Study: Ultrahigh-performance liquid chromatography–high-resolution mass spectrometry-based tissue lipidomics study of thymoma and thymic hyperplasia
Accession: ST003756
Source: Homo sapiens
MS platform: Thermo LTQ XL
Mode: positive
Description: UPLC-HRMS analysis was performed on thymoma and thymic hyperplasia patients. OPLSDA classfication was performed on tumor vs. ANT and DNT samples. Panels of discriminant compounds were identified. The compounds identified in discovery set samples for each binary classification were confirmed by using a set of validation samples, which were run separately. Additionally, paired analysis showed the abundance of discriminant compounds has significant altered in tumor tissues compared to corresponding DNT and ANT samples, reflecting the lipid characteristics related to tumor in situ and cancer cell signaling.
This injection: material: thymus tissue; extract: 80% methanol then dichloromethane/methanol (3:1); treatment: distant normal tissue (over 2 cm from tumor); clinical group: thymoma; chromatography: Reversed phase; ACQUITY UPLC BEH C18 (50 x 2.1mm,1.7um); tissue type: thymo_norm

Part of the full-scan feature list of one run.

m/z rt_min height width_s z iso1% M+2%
318.943 5.61 2.7e3 28 - - -
176.106 5.61 2.6e3 58 - - -
626.532 5.61 2.6e3 9 - - -
808.572 5.63 6.8e3 12 - - -
632.606 5.63 4.3e3 24 1 51 -
981.275 5.63 2.6e3 41 - - -
903.635 5.64 5.6e3 15 - - -
654.564 5.64 4.5e3 10 - - -
352.247 5.64 3.0e3 39 - - -
161.070 5.64 2.5e3 19 - - -
780.552 5.66 4.9e4 8 1 38 6
104.106 5.66 2.3e4 192 - - -
386.376 5.66 9.9e3 8 1 15 -
196.806 5.66 7.0e3 15 - - -
196.154 5.66 7.0e3 40 - - -
779.059 5.66 2.6e3 14 - - -
470.418 5.68 6.1e3 43 - - -
100.239 5.68 5.9e3 9 - - -
100.183 5.70 5.3e3 9 - - -
915.646 5.70 3.8e3 14 2 105 -
425.361 5.72 2.8e3 58 - - -
876.557 5.74 1.5e4 8 1 51 13
466.532 5.74 4.4e3 10 1 38 -
123.055 5.75 4.6e4 94 - - -
633.590 5.75 2.8e3 8 - - -
881.624 5.77 5.5e3 9 - - -
556.506 5.77 2.6e3 8 1 51 -
127.086 5.77 2.6e3 13 - - -
113.107 5.79 4.3e4 10 - - -
519.430 5.79 2.8e3 7 - - -
196.803 5.81 5.3e3 6 - - -
894.133 5.81 3.0e3 11 2 66 -
556.564 5.83 3.2e3 9 - - -
782.567 5.87 5.6e4 11 1 34 9
902.572 5.87 5.3e3 12 1 56 -
161.070 5.87 2.9e3 9 - - -
540.513 5.88 3.4e4 9 - - -
196.808 5.88 7.8e3 8 - - -
540.592 5.88 6.8e3 13 1 36 -
893.632 5.90 3.1e3 19 - - -
